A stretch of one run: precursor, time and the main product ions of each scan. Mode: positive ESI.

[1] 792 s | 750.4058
Mass	108.9452	227.2016	291.2307	309.1107	328.2344	341.2424	343.2209	345.2381	447.1519	706.4628	709.3802	710.2439	710.3835	711.3801	711.5380	712.3847	725.5067	725.8335
relative abundance	3	4	3	3	5	3	5	3	3	3	100	3	40	46	3	17	6	4

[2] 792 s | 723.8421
Mass	186.1248	313.1940	315.1922	342.2309	371.2371	380.2477	409.2638	409.7648	438.7849	445.2779	447.2958	467.3130	467.8012	525.3535	554.3565	622.4372	685.4379	686.4289
relative abundance	45	49	41	37	46	39	44	58	45	35	52	37	55	35	40	33	100	44

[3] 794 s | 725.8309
Mass	117.0906	215.1407	244.1638	313.1908	331.2031	371.2445	380.2478	409.7849	437.2853	438.2801	467.3005	467.8150	496.3197	554.3843	685.4297	686.4380	687.4466	725.8285
relative abundance	10	9	12	8	10	9	17	11	9	9	10	9	22	8	16	10	9	100

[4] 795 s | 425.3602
Mass	116.9762	128.9818	152.9941	160.9905	170.0220	181.0498	185.0108	187.0075	189.0070	203.0215	234.0569	243.0878	261.0977	281.1111	359.2007	384.0547	384.2379	425.3601
relative abundance	27	17	14	14	16	24	31	22	15	20	16	14	25	15	15	14	13	100

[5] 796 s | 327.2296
Mass	102.9591	115.9614	119.9575	131.0057	192.8725	212.8765	215.8895	220.8651	222.8712	228.8914	232.8665	235.8912	237.9043	261.8960	281.2060	284.2795	325.2135	327.2294
relative abundance	8	12	6	7	9	10	13	13	6	7	11	15	7	7	6	7	11	100

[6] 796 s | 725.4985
Mass	175.1333	313.1954	343.2172	371.2510	380.2511	390.2554	409.2662	409.7678	467.8083	496.3407	505.3335	525.3514	525.8491	563.3762	583.9083	641.4335	685.4448	725.4960
relative abundance	10	12	10	8	8	8	17	9	8	11	14	13	7	9	8	8	13	100

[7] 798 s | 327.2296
Mass	116.9704	117.9599	120.9677	126.9640	142.9798	150.9797	192.8729	192.9184	194.8726	210.8850	215.8889	216.8843	222.8829	230.8721	235.8970	241.1035	266.1938	327.2294
relative abundance	16	8	7	8	7	9	12	8	9	14	12	8	10	11	12	8	8	100

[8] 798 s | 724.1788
Mass	117.0920	233.1749	371.2446	380.2434	389.2495	409.2640	409.7645	438.2814	438.7856	439.2956	447.2920	496.3242	524.3514	525.3489	612.4041	641.9523	680.4551	685.4249
relative abundance	67	37	43	45	100	62	53	94	64	42	63	56	42	71	46	37	38	47

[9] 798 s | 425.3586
Mass	84.9348	115.0983	126.9770	143.0023	143.0202	165.0002	173.0094	187.0039	187.0336	200.0088	213.0403	229.0804	236.9027	289.1327	338.1722	341.1983	348.9858	425.3615
relative abundance	12	15	24	13	21	12	23	12	12	12	19	15	12	22	15	15	12	100

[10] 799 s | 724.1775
Mass	157.0991	331.2070	343.2307	351.2284	380.7469	389.2591	409.2690	438.2858	447.2936	467.3118	496.3224	505.3353	524.3536	525.3561	545.8666	621.4116	680.4531	685.4307
relative abundance	67	52	55	61	64	77	79	71	67	98	61	94	54	72	72	56	67	100

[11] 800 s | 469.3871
Mass	107.0838	118.9754	120.8779	135.0889	140.0665	142.9964	199.0204	201.0192	215.0355	244.1283	271.1003	301.1180	311.1443	321.2481	339.2368	401.2186	467.2585	469.3857
relative abundance	7	8	7	8	8	9	7	15	9	9	8	9	8	8	7	8	10	100

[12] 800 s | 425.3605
Mass	116.9900	134.9988	158.9944	169.0361	170.9938	181.0534	184.9829	185.0046	186.9828	188.9994	199.0047	199.0261	211.0308	219.0309	230.0508	335.1546	341.1894	423.4117
relative abundance	59	54	56	52	60	56	69	57	96	100	59	55	65	66	55	56	66	56

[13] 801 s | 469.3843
Mass	76.0204	153.1270	166.1307	181.0582	185.0127	186.9846	189.0014	201.0277	213.0127	266.1841	267.0962	301.1538	366.2039	401.1270	422.2714	424.3039	466.5347	469.3845
relative abundance	9	9	8	8	8	10	9	8	8	8	8	8	8	9	8	9	9	100

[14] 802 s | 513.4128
Mass	102.0936	166.1179	204.1000	213.0040	223.1213	256.2665	260.0997	283.2694	299.1379	327.2279	331.2627	342.2051	344.2268	345.1974	347.1168	466.2193	471.2415	513.4149
relative abundance	11	10	8	8	10	20	10	8	9	10	8	8	9	8	11	9	9	100

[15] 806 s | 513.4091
Mass	146.9186	177.0944	184.9919	213.1198	233.0662	243.0670	256.2654	264.0832	283.2605	284.2688	299.1135	328.2231	343.2163	349.1896	368.7946	444.1509	470.2878	513.4118
relative abundance	11	9	8	8	7	10	22	7	20	9	8	12	10	7	7	7	7	100

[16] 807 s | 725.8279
Mass	117.0936	186.1243	233.1759	331.2090	389.2488	409.2653	438.7900	447.2940	467.3091	496.8236	505.3443	525.3483	563.3734	583.8935	621.4206	679.4525	685.4323	725.8300
relative abundance	4	5	4	5	7	6	6	9	7	7	4	4	4	4	5	4	5	100

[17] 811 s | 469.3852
Mass	140.0668	152.9893	163.0707	170.9901	178.9806	197.0430	203.0209	209.0857	280.1923	301.1321	301.2179	302.2162	305.0980	328.1266	343.2763	429.1660	467.5401	469.3858
relative abundance	8	8	8	9	9	8	10	9	9	9	11	8	8	8	8	8	12	100

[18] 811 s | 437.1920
Mass	116.9734	140.9974	158.9667	158.9970	179.1085	183.0661	183.1558	203.0317	226.0826	235.0647	267.1052	271.0941	327.2127	329.1644	371.2251	391.2286	435.3225	437.1941
relative abundance	11	9	11	14	10	10	11	10	14	11	13	12	11	11	17	10	14	100

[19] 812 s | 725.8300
Mass	117.0922	186.1213	322.1996	351.2262	380.2451	429.2840	438.2871	438.8029	447.2930	448.3004	467.3142	496.3275	496.8415	525.3502	554.3801	679.4595	685.4242	725.8315
relative abundance	9	4	4	5	12	3	12	4	4	4	9	7	5	3	5	5	9	100

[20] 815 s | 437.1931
Mass	56.0709	126.9738	154.0285	173.0995	203.0338	255.1354	269.2219	271.1234	303.1117	304.2618	327.2281	350.1344	374.1012	383.3035	390.3051	394.4117	435.3302	437.1920
relative abundance	10	13	10	11	11	12	11	10	17	10	20	11	10	11	11	18	14	100

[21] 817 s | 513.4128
Mass	90.9778	102.0917	125.0638	186.0726	211.0967	245.0830	256.2641	258.2823	274.2681	283.2577	288.8830	343.1548	379.8127	383.3581	400.1845	444.1708	475.3069	513.4107
relative abundance	13	9	8	10	9	10	15	10	9	9	10	9	9	8	10	9	9	100

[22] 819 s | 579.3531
Mass	155.0318	163.0097	174.0186	189.0535	207.0699	209.0454	251.0846	255.0617	287.1422	301.1078	301.1472	344.0758	351.1543	356.0620	388.1208	389.1396	577.0870	579.3492
relative abundance	13	11	12	12	15	12	11	32	11	12	15	12	12	11	13	12	13	100

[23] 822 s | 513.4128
Mass	140.0712	228.2243	256.2654	257.2691	259.1068	274.2741	279.1116	283.2627	299.1948	303.2256	315.1860	327.2327	343.2269	344.1234	344.2119	347.3463	473.4100	513.4128
relative abundance	14	12	33	15	10	14	10	18	11	10	10	14	21	10	10	10	13	100

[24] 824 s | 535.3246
Mass	158.9694	173.0654	213.0587	214.1053	233.0841	246.0717	261.1909	274.9004	301.2129	309.3065	323.1407	327.2231	355.2485	366.2764	409.1893	533.3384	533.3998	535.3215
relative abundance	14	20	14	14	22	13	16	14	26	15	15	14	13	14	17	14	16	100

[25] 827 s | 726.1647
Mass	206.1499	215.1460	247.8353	255.0580	380.7429	409.7775	438.2817	439.2890	447.2903	468.3098	496.3286	498.3480	505.3373	563.3966	589.0190	685.4349	686.4440	726.1650
relative abundance	18	21	20	23	19	21	64	28	45	20	26	19	28	20	22	72	33	100

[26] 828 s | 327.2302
Mass	100.9520	115.9608	118.9737	126.9649	158.9653	192.8687	194.8701	210.8801	215.8884	233.8955	234.8994	235.8882	245.8822	261.8925	283.2015	325.2134	325.2513	327.2306
relative abundance	9	12	10	13	9	9	10	13	17	22	11	11	12	14	8	20	10	100

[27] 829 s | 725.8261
Mass	244.1596	291.2255	313.2133	343.2121	351.2288	373.2328	438.2940	447.2924	467.8155	496.3348	496.8338	554.8751	583.3852	612.9440	685.4388	686.4459	723.3801	725.8303
relative abundance	14	13	13	13	12	26	22	12	13	22	12	15	18	14	39	25	13	100

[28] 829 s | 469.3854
Mass	140.0690	147.0394	158.9945	165.1383	169.0153	172.9909	185.0014	186.9813	192.1021	201.0222	257.0729	343.2210	355.2599	399.1081	425.1277	427.2944	467.2594	469.3874
relative abundance	6	6	8	7	6	9	7	6	7	7	6	8	10	7	6	7	10	100

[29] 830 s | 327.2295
Mass	86.0985	115.9660	126.9662	192.8727	210.8862	215.8896	217.8887	230.8875	233.8626	233.9027	235.8926	243.8866	261.8940	263.8882	283.2050	324.2138	325.2121	327.2294
relative abundance	7	9	6	7	7	11	12	9	7	18	9	9	11	7	6	6	26	100

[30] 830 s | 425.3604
Mass	143.0014	145.0170	151.1143	157.0100	160.9929	166.9877	170.9944	184.9858	187.0055	191.0018	195.0688	199.0242	203.0180	211.0795	239.1110	343.2408	361.2082	425.3589
relative abundance	10	10	11	11	13	10	10	17	11	21	19	11	10	15	10	12	12	100

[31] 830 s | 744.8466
Mass	156.0508	157.1054	175.0771	186.1270	255.0628	284.1592	315.1972	343.2153	351.2216	447.2950	496.8292	505.3372	554.3596	563.3873	737.5020	738.5107	742.3702	744.8426
relative abundance	19	21	20	21	25	19	26	25	29	23	19	22	28	24	26	19	20	100

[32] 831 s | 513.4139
Mass	185.8884	213.0569	244.1256	245.1392	251.1573	256.2665	257.3249	265.1866	273.1929	283.2632	289.8434	327.2225	343.2201	345.2041	351.2961	382.6620	389.0851	513.4122
relative abundance	10	9	9	10	10	18	11	9	9	36	9	22	14	12	11	9	10	100

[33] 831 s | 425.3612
Mass	125.9881	129.9704	145.9929	158.9971	168.0220	171.0000	172.0030	175.0032	176.9856	185.0106	189.0038	215.0574	223.0920	224.1204	269.1080	287.1672	343.2137	425.3602
relative abundance	12	12	13	20	14	16	12	13	19	14	20	12	14	12	12	12	14	100

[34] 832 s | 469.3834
Mass	137.1324	140.0738	170.9951	171.0372	176.0068	211.0795	239.0434	252.9403	254.0797	255.0597	258.0652	287.1723	325.1738	331.1041	332.1973	343.2223	466.5351	469.3874
relative abundance	10	9	10	12	10	12	11	11	12	10	10	12	16	13	12	10	21	100

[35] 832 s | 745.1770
Mass	186.1206	322.2002	325.2060	351.2231	380.7474	389.2459	409.7782	438.2860	441.3750	447.2906	467.3098	467.8052	468.3099	505.3433	525.8403	554.9752	621.4058	745.1785
relative abundance	13	23	15	19	17	14	15	32	13	20	16	19	14	19	22	13	14	100

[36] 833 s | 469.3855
Mass	168.0366	169.0748	172.9138	176.0066	186.9848	187.0050	190.8973	229.0571	247.1004	255.0563	301.2118	315.2181	335.1490	353.2620	373.1637	388.0425	466.5286	469.3865
relative abundance	11	9	8	11	8	9	9	8	9	8	8	8	8	10	8	8	14	100

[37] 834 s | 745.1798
Mass	81.0723	118.0947	157.1077	186.1278	380.7541	409.2728	438.2852	438.7924	439.2843	447.2834	467.3029	467.8172	496.3374	525.3508	554.3767	563.3774	740.2321	745.1807
relative abundance	6	6	6	10	9	8	7	6	6	9	7	9	10	6	10	9	8	100

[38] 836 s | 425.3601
Mass	148.9886	158.9971	160.9808	161.0287	165.0796	168.0349	170.9877	173.0115	174.9928	179.0338	191.0054	209.0570	287.1693	308.1507	315.1265	377.2198	423.2261	425.3591
relative abundance	12	15	10	13	11	10	11	10	16	11	11	10	11	11	10	11	10	100

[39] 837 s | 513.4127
Mass	95.0862	166.9724	220.9594	256.2637	273.1534	283.2693	297.1031	299.1968	311.0221	336.8156	344.2215	345.2015	367.1331	406.1234	426.7886	428.7874	445.1790	513.4125
relative abundance	7	7	7	13	7	11	7	8	7	7	10	8	8	7	7	8	7	100

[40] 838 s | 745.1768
Mass	175.1343	248.1669	380.2489	380.7408	438.1855	438.2828	438.7830	447.2928	466.3053	467.3148	496.3255	525.3453	554.3544	554.8737	583.3904	622.4272	737.5083	745.1795
relative abundance	7	8	8	6	6	10	10	9	6	8	7	14	9	15	14	6	6	100

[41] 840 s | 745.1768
Mass	157.1047	186.1244	190.9101	209.0135	331.2169	380.2399	380.7487	409.2625	438.2935	438.7903	447.2882	467.3092	487.3155	496.8252	525.3489	621.4058	680.4481	745.1757
relative abundance	10	14	8	8	9	11	16	10	8	8	9	15	8	7	8	7	8	100

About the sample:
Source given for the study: environmental samples
Mass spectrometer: maXis
Preparation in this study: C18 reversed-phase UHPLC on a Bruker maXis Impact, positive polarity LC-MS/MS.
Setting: cave
Material: bacterial isolate
Title: Cave Bacteria Metabolic Profiling
Keywords: Cave Bacteria
Accession: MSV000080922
